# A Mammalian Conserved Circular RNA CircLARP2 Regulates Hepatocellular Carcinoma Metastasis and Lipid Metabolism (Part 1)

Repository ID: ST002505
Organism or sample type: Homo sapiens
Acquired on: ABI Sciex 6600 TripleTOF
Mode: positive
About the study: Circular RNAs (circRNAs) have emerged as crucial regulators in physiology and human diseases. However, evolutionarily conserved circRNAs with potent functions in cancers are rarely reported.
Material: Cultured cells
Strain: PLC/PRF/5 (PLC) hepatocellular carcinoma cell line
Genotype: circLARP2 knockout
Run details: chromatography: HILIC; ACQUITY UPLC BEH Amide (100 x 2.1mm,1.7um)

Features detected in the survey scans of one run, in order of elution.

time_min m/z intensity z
2.76 290.085 3.8e3 -
2.76 610.180 2.2e3 -
2.77 524.330 8.3e3 1
2.78 428.373 1.4e4 1
2.78 522.316 7.6e3 1
2.78 228.125 5.0e3 -
2.78 723.533 4.6e3 -
2.78 249.105 3.6e3 -
2.78 697.521 3.0e3 1
2.79 203.138 4.8e3 -
2.79 742.524 3.9e3 -
2.80 412.337 9.1e3 -
2.80 343.294 8.2e3 -
2.80 414.353 8.0e3 1
2.80 83.910 6.9e3 -
2.80 233.172 5.0e3 -
2.81 137.064 1.8e4 -
2.81 263.098 7.6e3 -
2.81 496.301 5.5e3 -
2.81 370.298 4.6e3 -
2.81 274.272 3.6e3 -
2.82 86.071 9.6e3 -
2.82 262.106 6.4e3 -
2.83 543.183 1.0e4 -
2.83 150.111 6.7e3 -
2.83 508.298 5.4e3 -
2.83 145.076 5.4e3 -
2.83 258.105 3.9e3 -
2.83 536.160 2.4e3 -
2.83 544.180 2.1e3 -
2.84 760.579 7.6e3 -
2.84 387.325 5.3e3 -
2.84 542.187 3.0e3 -
2.84 371.164 2.9e3 -
2.84 85.909 2.8e3 -
2.85 312.107 1.4e4 -
2.85 386.323 1.1e4 -
2.85 811.664 8.9e3 -
2.85 112.050 7.6e3 -
2.85 263.095 5.1e3 -
2.85 219.055 3.6e3 -
2.86 119.035 1.5e4 -
2.86 707.590 6.8e3 -
2.86 785.652 6.2e3 1
2.86 113.717 5.5e3 -
2.86 204.086 4.6e3 -
2.86 464.280 3.7e3 -
2.86 502.125 3.2e3 -
2.87 372.076 1.7e4 -
2.87 813.680 8.2e3 -
2.87 298.093 5.9e3 -
2.87 536.398 3.6e3 -
2.87 307.109 3.6e3 -
2.87 757.620 2.1e3 -
2.87 82.913 2.1e3 -
2.88 290.123 1.6e4 1
2.88 170.088 1.1e4 -
2.88 399.145 7.0e3 -
2.88 275.143 5.9e3 -
2.88 812.666 5.3e3 -
2.88 371.079 4.7e3 -
2.88 678.558 4.4e3 -
2.88 293.101 4.3e3 -
2.88 211.135 3.8e3 -
2.88 272.100 2.9e3 -
2.88 603.529 2.5e3 1
2.88 732.542 2.4e3 -
2.88 253.110 2.1e3 -
2.89 294.099 1.5e4 -
2.89 370.292 1.1e4 1
2.89 170.092 1.0e4 -
2.89 436.352 9.5e3 1
2.89 329.150 6.7e3 -
2.89 373.074 4.6e3 -
2.89 192.100 2.9e3 -
2.89 186.076 2.2e3 -
2.89 577.513 2.1e3 -
2.90 731.604 1.2e4 1
2.90 434.335 1.2e4 -
2.90 509.374 8.8e3 -
2.90 454.138 3.9e3 -
2.90 137.045 3.0e3 -
2.90 732.554 3.0e3 -
2.90 135.647 2.4e3 -
2.92 232.168 1.4e4 -
2.92 685.559 9.1e3 1
2.92 347.162 8.8e3 1
2.92 717.581 7.5e3 1
2.92 390.087 5.4e3 -
2.92 272.095 3.7e3 -
2.92 715.574 3.7e3 -
2.92 761.513 3.6e3 1
2.92 238.103 3.5e3 -
2.92 761.588 3.1e3 -
2.93 685.564 7.1e3 1
2.93 185.074 7.0e3 -
2.93 701.381 4.6e3 -
2.93 718.595 3.6e3 -
2.93 301.153 3.1e3 -
2.93 204.120 3.1e3 -
2.93 121.039 2.5e3 -
2.93 749.530 2.3e3 1
2.93 266.087 2.1e3 -
2.94 408.317 4.3e3 -
2.94 130.063 4.0e3 -
2.94 289.142 2.7e3 -
2.94 101.105 2.1e3 -
2.95 110.071 5.6e3 -
2.95 673.522 5.1e3 -
2.95 145.075 5.0e3 -
2.95 295.103 3.2e3 -
2.95 674.533 2.9e3 -
2.96 661.524 5.3e3 1
2.96 260.124 4.9e3 -
2.96 218.090 4.6e3 1
2.96 204.124 3.6e3 -
2.96 634.473 3.5e3 1
2.96 236.078 3.3e3 -
2.96 351.097 3.0e3 -
2.97 257.112 4.8e3 -
2.97 224.077 4.1e3 -
2.97 236.076 4.0e3 -
2.97 608.462 3.9e3 -
2.97 226.082 3.7e3 -
2.97 192.051 3.0e3 -
2.97 634.482 2.8e3 1
2.98 247.110 7.5e3 1
2.98 403.177 5.7e3 -
2.98 339.344 3.7e3 -
2.98 647.506 3.5e3 1
2.98 289.138 2.1e3 -
2.99 116.044 1.1e4 1
2.99 159.050 1.1e4 -
2.99 342.262 9.6e3 -
2.99 206.080 6.1e3 1
2.99 606.444 5.4e3 1
2.99 226.079 4.4e3 -
2.99 298.096 4.0e3 -
2.99 318.296 3.9e3 -
2.99 319.130 2.4e3 1
2.99 132.079 2.4e3 -
2.99 343.262 2.3e3 -
3.00 626.321 2.5e3 -
3.00 229.026 2.5e3 -
3.01 452.309 9.6e3 1
3.01 504.346 3.7e3 -
3.01 578.412 3.7e3 -
3.01 576.398 2.1e3 1
3.02 166.071 1.8e4 -
3.02 102.127 1.3e4 1
3.02 158.116 4.8e3 -
3.02 316.283 4.7e3 -
3.02 598.385 3.6e3 1
3.02 148.038 2.2e3 -
3.02 596.371 2.1e3 -
3.04 261.125 6.2e3 -
3.04 316.306 3.7e3 -
3.04 220.107 3.5e3 -
3.04 844.608 2.7e3 1
3.04 167.077 2.1e3 -
3.05 196.081 9.1e3 1
3.05 719.564 8.8e3 1
3.05 717.548 8.1e3 1
3.05 552.399 6.7e3 1
3.05 520.506 5.8e3 1
3.06 130.064 8.1e3 -
3.06 566.452 2.2e3 -
3.07 538.382 4.5e3 1
3.07 385.270 4.1e3 -
3.07 467.328 2.9e3 -
3.07 239.140 2.1e3 -
3.08 464.309 1.0e4 1
3.08 536.365 9.2e3 1
3.08 238.092 5.3e3 -
3.08 165.061 4.7e3 -
3.08 334.294 2.6e3 -
3.08 534.353 2.6e3 1
3.08 492.474 2.5e3 -
3.09 316.246 9.1e3 -
3.09 520.730 7.0e3 1
3.09 626.329 6.3e3 1
3.09 271.093 5.0e3 1
3.09 329.149 4.6e3 -
3.09 361.274 2.7e3 -
3.09 580.296 2.4e3 1
3.09 532.332 2.1e3 -
3.10 542.320 1.7e4 1
3.10 504.343 1.3e4 1
3.10 320.106 1.2e4 1
3.10 627.527 1.0e4 -
3.10 528.302 2.9e3 -
3.10 560.305 2.8e3 -
3.10 538.348 2.2e3 -
3.11 339.289 6.9e3 1
3.11 176.072 3.6e3 -
3.11 312.128 3.5e3 -
3.11 218.108 2.9e3 -
3.11 189.030 2.8e3 -
3.12 660.054 2.2e3 -
3.14 570.334 1.5e4 1
